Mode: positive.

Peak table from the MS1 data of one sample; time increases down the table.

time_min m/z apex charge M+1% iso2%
0.65 118.945 1.5e1 - - -
0.66 130.969 4.9e1 - - -
0.66 107.952 1.6e1 - - -
0.68 146.165 3.0e1 - - -
0.70 673.827 6.1e1 - - -
0.70 327.894 5.2e1 - - -
0.70 442.880 4.4e1 - - -
0.70 296.938 4.1e1 - - -
0.70 222.912 3.8e1 - - -
0.70 123.040 3.3e1 - - -
0.70 483.852 3.3e1 - - -
0.70 116.987 3.0e1 - - -
0.70 203.920 1.6e1 - - -
0.71 441.878 5.6e1 - - -
0.71 416.853 5.6e1 - - -
0.71 300.901 5.6e1 - - -
0.71 446.832 3.9e1 - - -
0.71 133.001 3.8e1 - - -
0.71 443.875 3.5e1 - - -
0.71 130.021 3.5e1 - - -
0.71 105.004 3.4e1 - - -
0.71 110.266 2.2e1 - - -
0.71 512.828 1.9e1 - - -
0.72 642.873 5.7e1 - - -
0.72 129.030 5.3e1 - - -
0.72 115.990 3.0e1 - - -
0.72 331.857 2.7e1 - - -
0.73 100.025 5.3e1 - - -
0.74 151.950 2.1e1 - - -
0.74 153.949 1.5e1 - - -
0.77 1300.409 5.5e1 - - -
0.77 982.576 4.5e1 - - -
0.77 1233.433 4.2e1 - - -
0.78 1268.442 6.1e1 - - -
0.78 1083.509 5.5e1 - - -
0.78 830.646 4.8e1 - - -
0.78 1022.525 4.6e1 - - -
0.78 596.740 4.4e1 - - -
0.78 1201.431 4.3e1 - - -
0.78 1267.417 3.0e1 - - -
0.79 1050.508 5.7e1 - - -
0.79 956.537 5.6e1 1 66 -
0.79 1073.498 5.4e1 - - -
0.79 1192.447 5.2e1 - - -
0.79 1352.420 4.8e1 - - -
0.79 1018.542 4.3e1 - - -
0.79 1236.438 3.9e1 - - -
0.79 1438.346 3.8e1 - - -
0.79 768.625 3.7e1 - - -
0.79 1183.462 3.4e1 - - -
0.79 1359.379 2.9e1 - - -
0.79 1217.424 2.7e1 - - -
0.79 966.539 6.4e1 - - -
0.79 207.892 6.3e1 - - -
0.79 1081.510 5.7e1 - - -
0.79 1106.489 4.6e1 - - -
0.79 1298.387 4.5e1 - - -
0.79 1386.358 4.3e1 - - -
0.79 1091.495 3.9e1 - - -
0.79 1304.394 3.3e1 - - -
0.79 1109.493 3.2e1 - - -
0.82 214.852 6.1e1 - - -
0.82 582.694 6.0e1 - - -
0.83 336.955 4.1e1 - - -
0.85 131.052 3.9e1 - - -
0.85 483.960 2.7e1 - - -
0.85 570.815 2.5e1 - - -
0.86 177.062 4.2e1 - - -
0.87 118.086 6.3e1 - - -
0.87 145.047 1.7e1 - - -
0.88 114.973 1.5e1 - - -
0.90 130.968 1.8e1 - - -
0.91 161.093 4.4e1 - - -
0.92 129.056 2.9e1 - - -
0.93 193.068 4.7e1 - - -
0.93 120.067 1.6e1 - - -
0.93 101.024 1.1e1 - - -
0.94 706.180 6.4e1 - - -
0.94 279.048 6.2e1 - - -
0.94 712.693 6.0e1 2 102 -
0.94 115.040 4.5e1 - - -
0.94 1189.433 3.9e1 - - -
0.94 884.770 3.7e1 - - -
0.94 259.084 3.1e1 - - -
0.94 1067.328 2.7e1 - - -
0.94 143.032 2.4e1 - - -
0.95 109.031 4.5e1 - - -
0.95 133.061 3.2e1 - - -
0.95 475.181 3.0e1 - - -
0.95 559.092 2.6e1 - - -
0.95 526.155 2.4e1 - - -
0.96 836.125 5.5e1 - - -
0.96 476.159 5.2e1 - - -
0.96 337.089 4.4e1 - - -
0.96 577.104 4.3e1 - - -
0.96 775.132 3.5e1 - - -
0.96 673.171 3.1e1 - - -
0.96 741.162 2.9e1 - - -
0.96 664.129 1.5e1 - - -
0.96 104.072 1.4e1 - - -
0.96 366.104 6.6e1 - - -
0.96 174.075 5.4e1 - - -
0.96 777.125 4.3e1 - - -
0.96 146.092 3.8e1 - - -
0.96 157.009 2.8e1 - - -
0.96 378.019 1.8e1 - - -
0.96 184.078 1.8e1 - - -
0.97 838.132 2.0e1 - - -
0.98 368.001 3.0e1 - - -
0.98 553.064 2.6e1 - - -
0.98 494.009 2.4e1 - - -
0.99 499.105 3.3e1 - - -
0.99 324.006 3.1e1 - - -
1.00 517.002 5.4e1 - - -
1.00 134.051 1.5e1 - - -
1.01 102.058 1.4e1 - - -
1.01 219.023 1.3e1 - - -
1.01 143.028 1.2e1 - - -
1.03 530.059 2.0e1 - - -
1.03 133.057 1.5e1 - - -
1.04 177.957 1.5e1 - - -
1.05 247.045 6.1e1 - - -
1.05 189.035 1.9e1 - - -
1.05 394.979 1.1e1 - - -
1.07 113.967 2.5e1 - - -
1.07 157.013 3.7e1 - - -
1.08 286.934 1.7e1 - - -
1.08 291.019 1.7e1 - - -
1.08 233.977 1.4e1 - - -
1.10 277.032 6.6e1 - - -
1.10 324.977 2.7e1 - - -
1.10 127.042 2.5e1 - - -
1.10 138.052 1.4e1 - - -
1.10 134.040 1.2e1 - - -
1.11 229.968 2.2e1 - - -
1.11 177.964 1.5e1 - - -
1.11 369.009 1.3e1 - - -
1.12 322.968 5.3e1 - - -
1.12 321.968 5.0e1 - - -
1.12 382.089 3.7e1 - - -
1.12 333.969 2.0e1 - - -
1.12 206.956 1.5e1 - - -
1.13 361.995 1.7e1 - - -
1.13 133.063 1.5e1 - - -
1.13 306.000 1.3e1 - - -
1.14 396.034 2.7e1 - - -
1.14 115.040 1.8e1 - - -
1.14 259.968 1.5e1 - - -
1.16 276.121 5.5e1 - - -
1.16 147.073 2.8e1 - - -
1.16 349.961 1.6e1 - - -
1.17 276.116 5.5e1 - - -
1.17 202.948 1.4e1 - - -
1.20 128.952 3.5e1 - - -
1.20 130.048 2.7e1 - - -
1.20 145.960 1.9e1 - - -
1.23 157.012 1.7e1 - - -
1.23 143.035 1.1e1 - - -
1.27 143.962 2.2e1 - - -
1.28 263.014 3.8e1 - - -
1.29 101.024 2.1e1 - - -
1.29 136.064 4.6e1 - - -
1.29 219.095 1.4e1 - - -
1.29 127.039 1.3e1 - - -
1.30 189.040 3.1e1 - - -
1.30 261.060 3.1e1 - - -
1.30 217.953 1.5e1 - - -
1.30 203.057 1.1e1 - - -
1.32 145.927 1.2e1 - - -
1.34 464.003 1.5e1 - - -
1.34 203.053 1.1e1 - - -
1.35 128.954 3.2e1 - - -
1.35 148.057 1.9e1 - - -
1.35 115.038 1.8e1 - - -
1.36 227.019 2.2e1 - - -
1.38 141.960 6.6e1 - - -
1.38 158.961 5.2e1 - - -
1.39 246.986 1.2e1 - - -
1.40 189.042 2.3e1 - - -
1.40 175.021 1.3e1 - - -
1.41 104.054 3.6e1 - - -
1.41 302.963 1.8e1 - - -
1.42 133.031 6.5e1 - - -
1.43 130.969 4.1e1 - - -
1.44 301.987 1.2e1 - - -
1.45 130.965 3.1e1 1 16 -
1.45 222.057 5.4e1 - - -
1.45 117.933 1.4e1 - - -
1.46 329.937 2.1e1 - - -
1.47 461.971 6.6e1 - - -
1.48 143.034 6.6e1 - - -
1.48 123.009 3.2e1 - - -
1.49 141.017 5.6e1 1 14 -
1.49 446.967 2.1e1 - - -
1.49 445.972 2.1e1 - - -
1.50 189.118 3.2e1 - - -
1.50 451.990 2.2e1 - - -
1.51 147.029 5.0e1 - - -
1.51 175.023 4.7e1 - - -
1.51 291.960 3.8e1 - - -
1.51 683.915 3.5e1 - - -
1.51 409.019 2.6e1 - - -
1.51 111.009 5.6e1 - - -
1.51 201.958 4.8e1 - - -
1.51 229.154 4.4e1 - - -
1.51 348.076 2.3e1 - - -
1.51 264.964 1.5e1 - - -
1.52 332.127 1.1e1 - - -
1.55 188.098 1.6e1 - - -
1.56 256.128 2.7e1 - - -
1.56 114.972 1.8e1 - - -
1.57 113.963 4.3e1 - - -
1.58 130.968 4.2e1 - - -
1.58 130.047 3.1e1 - - -
1.59 128.949 2.8e1 1 14 -
1.60 202.958 1.6e1 - - -
1.60 261.057 1.2e1 - - -
1.61 145.932 1.9e1 - - -
1.62 211.965 1.8e1 - - -
1.62 182.961 1.4e1 - - -
1.64 117.936 2.2e1 - - -
1.68 143.960 3.1e1 - - -
1.68 129.016 1.3e1 - - -
1.68 291.959 1.0e1 - - -
1.69 117.939 2.0e1 - - -
1.70 139.000 1.5e1 - - -
1.71 124.045 2.1e1 - - -
1.76 114.972 1.3e1 - - -
1.78 186.955 2.2e1 - - -
1.78 117.935 2.2e1 - - -
1.80 322.589 5.5e1 - - -
1.81 643.168 4.1e1 - - -
1.81 323.583 1.1e1 - - -
1.81 135.943 1.1e1 - - -
1.82 330.058 6.2e1 - - -
1.83 145.931 2.3e1 - - -
1.83 635.217 1.4e1 - - -
1.83 130.965 3.9e1 - - -
1.85 111.020 1.1e1 - - -
1.86 666.062 2.0e1 - - -
1.87 119.049 5.0e1 - - -
1.87 115.963 1.3e1 - - -
1.88 166.062 5.6e1 - - -
1.88 130.050 3.8e1 - - -
1.88 538.130 2.9e1 - - -
1.88 145.022 1.2e1 - - -
1.89 308.082 6.6e1 - - -
1.89 217.951 5.6e1 - - -
1.89 189.955 4.4e1 - - -
1.89 213.981 3.2e1 - - -
1.89 290.977 2.7e1 - - -
1.89 159.029 2.2e1 - - -
1.89 259.045 3.0e1 - - -
1.90 112.959 1.3e1 - - -
1.91 170.044 3.2e1 - - -
1.91 241.151 3.2e1 - - -
1.91 229.157 3.1e1 - - -
1.94 169.012 3.9e1 - - -
1.94 114.967 1.4e1 - - -
1.95 111.023 1.4e1 - - -
2.00 130.965 5.3e1 - - -
2.00 186.960 2.9e1 - - -
2.00 143.958 1.8e1 - - -
2.00 159.961 1.4e1 - - -
2.01 117.934 1.6e1 - - -
2.02 116.073 2.4e1 - - -
2.03 258.146 2.1e1 - - -
2.03 193.131 1.3e1 - - -
2.05 370.169 1.5e1 - - -
2.06 141.957 5.4e1 - - -
2.06 114.970 2.1e1 - - -
2.06 117.939 1.8e1 - - -
2.10 112.958 1.3e1 - - -
2.10 149.950 1.2e1 - - -
2.11 143.962 1.9e1 - - -
2.11 169.983 1.4e1 - - -
2.12 334.160 4.9e1 - - -
2.12 145.935 1.9e1 - - -
2.14 130.967 6.4e1 - - -
2.14 111.982 1.8e1 - - -
2.17 115.965 1.6e1 - - -
2.18 143.958 2.4e1 - - -
2.21 186.961 4.2e1 - - -
2.22 114.970 1.9e1 - - -
2.24 130.968 5.5e1 - - -
2.24 115.968 1.6e1 - - -
2.26 151.094 1.4e1 - - -
2.27 117.935 1.4e1 - - -
2.27 112.960 1.4e1 - - -
2.29 145.931 1.9e1 - - -
2.31 158.000 1.5e1 - - -
2.31 109.025 1.2e1 - - -
2.32 143.964 1.5e1 - - -
2.33 114.074 1.2e1 - - -
2.34 112.954 1.1e1 - - -
2.35 353.992 1.1e1 - - -
2.36 179.052 1.7e1 - - -
2.38 186.956 3.4e1 - - -
2.38 182.970 1.4e1 - - -
2.40 112.957 1.9e1 - - -
2.42 186.962 3.5e1 - - -
2.42 121.084 1.9e1 - - -
2.44 141.961 6.1e1 - - -
2.44 169.052 2.9e1 - - -
2.45 281.109 1.5e1 - - -
2.47 114.975 1.5e1 - - -
2.49 112.015 1.4e1 - - -
2.51 219.970 4.3e1 - - -
2.51 159.964 1.2e1 - - -
2.51 154.989 1.1e1 - - -
2.52 111.982 1.5e1 - - -
2.53 156.970 1.3e1 - - -
2.55 117.937 2.0e1 - - -
2.55 107.048 1.4e1 - - -
2.55 131.048 5.1e1 - - -
2.59 128.952 6.2e1 - - -
2.60 311.124 2.5e1 - - -
2.60 145.926 1.7e1 - - -
2.60 111.018 3.0e1 - - -
2.62 158.006 1.1e1 - - -
2.63 206.047 1.5e1 - - -
2.64 317.182 1.7e1 - - -
2.66 261.044 2.6e1 - - -
2.66 171.062 1.4e1 - - -
2.66 382.156 1.3e1 - - -
2.66 117.932 1.1e1 - - -
2.67 249.127 1.2e1 - - -
2.69 145.933 1.8e1 - - -
2.70 186.958 4.1e1 - - -
2.70 115.963 1.7e1 - - -
2.70 441.159 1.6e1 - - -
2.71 111.985 1.9e1 - - -
2.71 115.968 1.7e1 - - -
2.71 114.969 1.7e1 - - -
2.72 405.150 1.1e1 - - -
2.73 114.075 1.2e1 - - -
2.74 154.967 1.1e1 - - -
2.76 112.019 1.2e1 - - -
2.77 404.143 3.8e1 - - -
2.79 145.929 1.9e1 - - -
2.79 112.015 1.3e1 - - -
2.82 143.957 1.5e1 - - -
2.84 139.020 1.2e1 - - -
2.85 203.143 6.0e1 - - -
2.87 159.963 1.6e1 - - -
2.89 128.952 6.3e1 - - -
2.89 114.074 1.3e1 - - -
2.91 117.935 1.6e1 - - -
2.92 111.019 3.3e1 - - -
2.92 476.185 2.0e1 - - -
2.92 143.958 1.1e1 - - -
2.93 328.197 1.6e1 - - -
2.93 135.101 3.8e1 - - -
2.94 100.508 1.6e1 - - -
3.01 141.959 5.7e1 - - -
3.01 111.978 1.5e1 - - -
3.01 110.019 1.3e1 - - -
3.02 158.002 1.6e1 - - -
3.03 115.963 1.6e1 - - -
3.04 239.146 1.1e1 - - -
3.05 502.119 1.8e1 - - -
3.05 111.983 1.8e1 - - -
3.07 182.968 1.7e1 - - -
3.09 231.170 4.9e1 - - -
3.09 229.159 2.9e1 - - -
3.10 112.961 1.8e1 - - -
3.15 159.967 2.0e1 - - -
3.16 111.987 1.7e1 - - -
3.16 112.959 1.6e1 - - -
3.17 186.954 4.1e1 - - -
3.20 145.929 2.6e1 - - -
3.24 307.169 5.0e1 - - -
3.26 114.077 1.1e1 - - -
3.28 128.954 6.1e1 - - -
3.29 143.960 1.4e1 - - -
3.31 145.927 1.5e1 - - -
3.32 186.954 4.3e1 - - -
3.32 169.978 1.4e1 - - -
3.33 158.003 1.7e1 - - -
3.33 115.962 1.5e1 - - -
3.34 115.968 2.5e1 - - -
3.35 757.213 4.0e1 - - -
3.35 171.990 1.3e1 - - -
3.36 126.960 1.2e1 - - -
3.37 156.969 1.3e1 - - -
3.39 128.950 5.8e1 - - -
3.39 581.166 1.4e1 - - -
3.41 599.167 1.9e1 - - -
3.42 111.983 1.8e1 - - -
3.42 169.980 1.2e1 - - -
3.42 114.074 1.2e1 - - -
3.43 128.952 6.5e1 - - -
3.43 112.016 1.7e1 - - -
3.43 147.047 1.4e1 - - -
3.43 159.969 1.4e1 - - -
3.45 110.019 1.2e1 - - -
3.46 147.041 1.7e1 - - -
3.47 111.019 5.0e1 - - -
3.47 111.980 2.6e1 - - -
3.48 159.962 1.6e1 - - -
